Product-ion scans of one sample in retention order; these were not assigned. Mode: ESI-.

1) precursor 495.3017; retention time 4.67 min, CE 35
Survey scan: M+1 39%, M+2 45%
<peakList>
<pt moz="72.0005" i="72"/>
<pt moz="202.0320" i="90"/>
<pt moz="227.2893" i="98"/>
<pt moz="302.8748" i="100"/>
<pt moz="468.3473" i="90"/>
</peakList>

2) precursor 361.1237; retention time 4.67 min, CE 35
<peakList>
<pt moz="61.9879" i="100"/>
<pt moz="84.8890" i="7"/>
<pt moz="92.0174" i="7"/>
<pt moz="104.9949" i="8"/>
<pt moz="116.9958" i="7"/>
<pt moz="133.9077" i="7"/>
<pt moz="147.9709" i="7"/>
<pt moz="190.9359" i="7"/>
<pt moz="269.2182" i="8"/>
<pt moz="323.3188" i="7"/>
</peakList>

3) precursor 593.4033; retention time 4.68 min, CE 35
<peakList>
<pt moz="85.9917" i="90"/>
<pt moz="135.1684" i="87"/>
<pt moz="168.0979" i="100"/>
<pt moz="308.1700" i="87"/>
<pt moz="332.8390" i="94"/>
<pt moz="461.7817" i="81"/>
</peakList>

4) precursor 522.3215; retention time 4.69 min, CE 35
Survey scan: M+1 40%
<peakList>
<pt moz="80.0855" i="97"/>
<pt moz="113.1053" i="96"/>
<pt moz="222.2482" i="100"/>
<pt moz="248.8555" i="80"/>
<pt moz="284.1895" i="95"/>
<pt moz="449.3746" i="84"/>
</peakList>

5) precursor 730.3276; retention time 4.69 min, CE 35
<peakList>
<pt moz="100.9033" i="21"/>
<pt moz="100.9335" i="56"/>
<pt moz="115.9205" i="32"/>
<pt moz="122.0263" i="25"/>
<pt moz="135.0081" i="28"/>
<pt moz="135.9108" i="25"/>
<pt moz="158.9758" i="54"/>
<pt moz="375.2393" i="37"/>
<pt moz="462.2888" i="100"/>
<pt moz="552.3402" i="78"/>
<pt moz="567.7156" i="26"/>
<pt moz="594.3852" i="53"/>
<pt moz="684.4371" i="83"/>
</peakList>

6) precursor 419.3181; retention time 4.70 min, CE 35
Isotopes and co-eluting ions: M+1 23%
<peakList>
<pt moz="84.9504" i="27"/>
<pt moz="89.0239" i="100"/>
<pt moz="137.0735" i="25"/>
<pt moz="148.9558" i="50"/>
<pt moz="194.1510" i="25"/>
<pt moz="274.9088" i="27"/>
<pt moz="357.2825" i="38"/>
<pt moz="360.3718" i="26"/>
<pt moz="375.6720" i="26"/>
</peakList>

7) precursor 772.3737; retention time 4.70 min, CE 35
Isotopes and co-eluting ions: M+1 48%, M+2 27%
<peakList>
<pt moz="88.9796" i="15"/>
<pt moz="97.9158" i="15"/>
<pt moz="100.9330" i="53"/>
<pt moz="115.9032" i="19"/>
<pt moz="115.9199" i="49"/>
<pt moz="125.9630" i="22"/>
<pt moz="129.1362" i="23"/>
<pt moz="158.9745" i="70"/>
<pt moz="217.1583" i="32"/>
<pt moz="284.0955" i="32"/>
<pt moz="462.2830" i="48"/>
<pt moz="594.3815" i="100"/>
<pt moz="726.4776" i="52"/>
</peakList>

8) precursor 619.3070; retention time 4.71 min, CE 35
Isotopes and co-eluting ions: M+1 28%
<peakList>
<pt moz="100.9331" i="65"/>
<pt moz="115.9201" i="40"/>
<pt moz="158.9746" i="100"/>
<pt moz="501.2556" i="21"/>
</peakList>

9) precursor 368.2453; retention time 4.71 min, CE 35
<peakList>
<pt moz="103.1211" i="16"/>
<pt moz="141.1238" i="15"/>
<pt moz="224.0762" i="65"/>
<pt moz="296.0976" i="38"/>
<pt moz="321.3460" i="17"/>
<pt moz="324.0919" i="100"/>
</peakList>

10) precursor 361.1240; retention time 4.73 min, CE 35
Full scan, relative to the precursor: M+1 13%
<peakList>
<pt moz="61.9879" i="100"/>
<pt moz="63.6966" i="7"/>
<pt moz="65.1594" i="6"/>
<pt moz="82.5559" i="8"/>
<pt moz="87.8032" i="7"/>
<pt moz="102.2437" i="8"/>
<pt moz="124.4952" i="7"/>
<pt moz="136.4210" i="7"/>
<pt moz="153.3920" i="7"/>
<pt moz="158.4552" i="7"/>
<pt moz="167.2936" i="7"/>
<pt moz="173.4013" i="33"/>
<pt moz="173.4103" i="51"/>
<pt moz="177.7771" i="7"/>
</peakList>

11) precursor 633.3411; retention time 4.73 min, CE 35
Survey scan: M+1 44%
<peakList>
<pt moz="117.0111" i="95"/>
<pt moz="201.9698" i="99"/>
<pt moz="204.2400" i="99"/>
<pt moz="454.1312" i="100"/>
<pt moz="625.2558" i="99"/>
</peakList>

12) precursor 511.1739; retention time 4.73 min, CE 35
<peakList>
<pt moz="89.0267" i="27"/>
<pt moz="97.9178" i="25"/>
<pt moz="102.9562" i="100"/>
<pt moz="140.1204" i="26"/>
<pt moz="185.8610" i="25"/>
<pt moz="188.0553" i="24"/>
<pt moz="233.1631" i="30"/>
<pt moz="238.9306" i="49"/>
<pt moz="260.8819" i="26"/>
<pt moz="297.9267" i="25"/>
<pt moz="306.9180" i="35"/>
<pt moz="315.0614" i="69"/>
<pt moz="333.0717" i="90"/>
<pt moz="465.1694" i="96"/>
</peakList>

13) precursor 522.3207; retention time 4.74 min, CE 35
<peakList>
<pt moz="75.0251" i="64"/>
<pt moz="112.9850" i="100"/>
<pt moz="146.8782" i="70"/>
<pt moz="152.8701" i="67"/>
<pt moz="214.2290" i="78"/>
<pt moz="228.0055" i="69"/>
<pt moz="246.2748" i="66"/>
<pt moz="254.8197" i="66"/>
</peakList>

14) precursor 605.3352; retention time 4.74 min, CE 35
<peakList>
<pt moz="98.0001" i="20"/>
<pt moz="100.9331" i="100"/>
<pt moz="112.9851" i="20"/>
<pt moz="115.9201" i="57"/>
<pt moz="127.8526" i="20"/>
<pt moz="155.0748" i="19"/>
<pt moz="158.9745" i="56"/>
<pt moz="178.0918" i="19"/>
<pt moz="197.8033" i="18"/>
<pt moz="201.2399" i="18"/>
<pt moz="294.2698" i="20"/>
<pt moz="313.6998" i="20"/>
</peakList>

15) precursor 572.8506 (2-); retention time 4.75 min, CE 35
<peakList>
<pt moz="118.1090" i="9"/>
<pt moz="173.4071" i="100"/>
<pt moz="174.9554" i="10"/>
<pt moz="183.7696" i="9"/>
<pt moz="209.2257" i="9"/>
<pt moz="210.9567" i="9"/>
<pt moz="304.9623" i="11"/>
<pt moz="368.8889" i="14"/>
<pt moz="487.7168" i="10"/>
<pt moz="493.7876" i="11"/>
<pt moz="688.0557" i="12"/>
<pt moz="877.4771" i="11"/>
<pt moz="1065.9478" i="12"/>
<pt moz="1115.7712" i="12"/>
</peakList>

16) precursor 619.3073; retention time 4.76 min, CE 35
<peakList>
<pt moz="100.9329" i="79"/>
<pt moz="180.8150" i="91"/>
<pt moz="189.9046" i="84"/>
<pt moz="192.1217" i="77"/>
<pt moz="202.2523" i="76"/>
<pt moz="278.9126" i="100"/>
<pt moz="357.8542" i="85"/>
<pt moz="566.4244" i="86"/>
</peakList>

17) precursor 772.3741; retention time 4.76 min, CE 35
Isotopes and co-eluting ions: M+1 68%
<peakList>
<pt moz="100.9330" i="76"/>
<pt moz="110.0605" i="24"/>
<pt moz="110.0835" i="21"/>
<pt moz="115.9202" i="46"/>
<pt moz="136.1411" i="26"/>
<pt moz="149.0457" i="28"/>
<pt moz="158.9747" i="84"/>
<pt moz="164.0387" i="28"/>
<pt moz="274.7896" i="33"/>
<pt moz="324.9228" i="35"/>
<pt moz="434.3509" i="37"/>
<pt moz="462.2828" i="63"/>
<pt moz="594.3825" i="100"/>
<pt moz="705.7380" i="36"/>
</peakList>

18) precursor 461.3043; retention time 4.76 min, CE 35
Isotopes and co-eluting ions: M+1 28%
<peakList>
<pt moz="73.0779" i="4"/>
<pt moz="76.0395" i="4"/>
<pt moz="118.9774" i="4"/>
<pt moz="189.8773" i="5"/>
<pt moz="461.3046" i="100"/>
</peakList>

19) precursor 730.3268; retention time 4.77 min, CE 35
<peakList>
<pt moz="100.9336" i="45"/>
<pt moz="115.9208" i="31"/>
<pt moz="158.9750" i="37"/>
<pt moz="255.1357" i="28"/>
<pt moz="346.1786" i="23"/>
<pt moz="363.9268" i="24"/>
<pt moz="462.2879" i="100"/>
<pt moz="552.3392" i="67"/>
<pt moz="594.3867" i="93"/>
<pt moz="684.4355" i="100"/>
</peakList>

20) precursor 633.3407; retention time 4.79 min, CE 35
<peakList>
<pt moz="88.8911" i="90"/>
<pt moz="88.9419" i="89"/>
<pt moz="92.9174" i="95"/>
<pt moz="182.9184" i="92"/>
<pt moz="191.8386" i="95"/>
<pt moz="449.3217" i="100"/>
<pt moz="509.4585" i="88"/>
</peakList>

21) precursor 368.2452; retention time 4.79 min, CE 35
<peakList>
<pt moz="76.1050" i="19"/>
<pt moz="207.9109" i="17"/>
<pt moz="211.0611" i="17"/>
<pt moz="224.0763" i="68"/>
<pt moz="268.0654" i="20"/>
<pt moz="296.0966" i="64"/>
<pt moz="324.0918" i="100"/>
</peakList>

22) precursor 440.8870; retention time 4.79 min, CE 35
<peakList>
<pt moz="86.0398" i="25"/>
<pt moz="97.9045" i="29"/>
<pt moz="141.9278" i="30"/>
<pt moz="146.9601" i="43"/>
<pt moz="174.9554" i="100"/>
<pt moz="219.1769" i="29"/>
<pt moz="225.8553" i="26"/>
<pt moz="304.9126" i="94"/>
<pt moz="317.9018" i="29"/>
</peakList>

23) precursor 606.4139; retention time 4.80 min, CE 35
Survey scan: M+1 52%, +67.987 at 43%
<peakList>
<pt moz="80.0706" i="27"/>
<pt moz="82.8803" i="34"/>
<pt moz="100.9331" i="42"/>
<pt moz="116.0498" i="63"/>
<pt moz="152.0362" i="27"/>
<pt moz="158.9748" i="68"/>
<pt moz="228.7437" i="29"/>
<pt moz="270.0869" i="32"/>
<pt moz="312.3211" i="31"/>
<pt moz="322.9598" i="33"/>
<pt moz="365.6967" i="33"/>
<pt moz="465.5089" i="33"/>
<pt moz="560.4092" i="100"/>
</peakList>

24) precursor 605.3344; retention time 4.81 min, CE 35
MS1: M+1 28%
<peakList>
<pt moz="92.0349" i="19"/>
<pt moz="100.9329" i="100"/>
<pt moz="115.9200" i="85"/>
<pt moz="118.8407" i="19"/>
<pt moz="158.9746" i="89"/>
<pt moz="173.8263" i="17"/>
<pt moz="193.8194" i="19"/>
<pt moz="203.2310" i="21"/>
<pt moz="204.9958" i="20"/>
<pt moz="253.7743" i="21"/>
<pt moz="458.7128" i="19"/>
</peakList>

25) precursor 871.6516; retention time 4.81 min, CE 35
<peakList>
<pt moz="98.9407" i="5"/>
<pt moz="138.8894" i="8"/>
<pt moz="152.0200" i="7"/>
<pt moz="168.0419" i="11"/>
<pt moz="185.8019" i="9"/>
<pt moz="203.9519" i="10"/>
<pt moz="320.9050" i="9"/>
<pt moz="479.9306" i="11"/>
<pt moz="499.5988" i="11"/>
<pt moz="586.0676" i="11"/>
<pt moz="660.9050" i="10"/>
<pt moz="720.6003" i="10"/>
<pt moz="794.9347" i="12"/>
<pt moz="811.6302" i="100"/>
</peakList>

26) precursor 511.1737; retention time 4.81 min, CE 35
<peakList>
<pt moz="92.9461" i="24"/>
<pt moz="102.9563" i="46"/>
<pt moz="112.9849" i="37"/>
<pt moz="122.9116" i="23"/>
<pt moz="186.8522" i="22"/>
<pt moz="198.9255" i="20"/>
<pt moz="202.1269" i="24"/>
<pt moz="238.8702" i="31"/>
<pt moz="256.1411" i="21"/>
<pt moz="285.1568" i="23"/>
<pt moz="315.0606" i="25"/>
<pt moz="333.0714" i="100"/>
<pt moz="338.3072" i="24"/>
<pt moz="465.1676" i="74"/>
</peakList>

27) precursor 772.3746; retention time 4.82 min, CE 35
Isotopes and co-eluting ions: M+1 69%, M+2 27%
<peakList>
<pt moz="100.9329" i="48"/>
<pt moz="115.9201" i="42"/>
<pt moz="125.9616" i="18"/>
<pt moz="158.9746" i="100"/>
<pt moz="191.0001" i="25"/>
<pt moz="285.1830" i="28"/>
<pt moz="362.0530" i="30"/>
<pt moz="399.1520" i="27"/>
<pt moz="462.2836" i="60"/>
<pt moz="594.3818" i="36"/>
<pt moz="726.4756" i="73"/>
<pt moz="758.0869" i="29"/>
</peakList>

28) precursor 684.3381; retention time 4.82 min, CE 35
<peakList>
<pt moz="98.0846" i="50"/>
<pt moz="112.9849" i="100"/>
<pt moz="157.8480" i="45"/>
<pt moz="367.1165" i="51"/>
<pt moz="506.3196" i="87"/>
<pt moz="512.4399" i="50"/>
</peakList>

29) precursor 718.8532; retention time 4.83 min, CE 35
<peakList>
<pt moz="124.1298" i="28"/>
<pt moz="174.9564" i="100"/>
<pt moz="294.8490" i="29"/>
<pt moz="302.2804" i="26"/>
<pt moz="310.8707" i="26"/>
<pt moz="328.9373" i="26"/>
<pt moz="356.2776" i="29"/>
<pt moz="363.0691" i="40"/>
<pt moz="434.4620" i="36"/>
<pt moz="451.2630" i="31"/>
<pt moz="579.7228" i="35"/>
</peakList>

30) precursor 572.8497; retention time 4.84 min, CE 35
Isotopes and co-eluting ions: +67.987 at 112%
<peakList>
<pt moz="105.8936" i="68"/>
<pt moz="164.9263" i="100"/>
<pt moz="174.9555" i="87"/>
<pt moz="184.0120" i="60"/>
<pt moz="190.1047" i="54"/>
<pt moz="369.1190" i="63"/>
<pt moz="406.4207" i="81"/>
<pt moz="426.3801" i="72"/>
<pt moz="468.4100" i="66"/>
<pt moz="526.3370" i="94"/>
</peakList>

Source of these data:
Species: Homo sapiens
Mass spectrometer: Obitrap ID-X Tribrid
Material: tibial bone
Method: HILIC, negative ESI, metabolomics
Time: 790 days post-mortem
Decomposition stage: Skeletonised
Clinical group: deceased body donor
Dataset: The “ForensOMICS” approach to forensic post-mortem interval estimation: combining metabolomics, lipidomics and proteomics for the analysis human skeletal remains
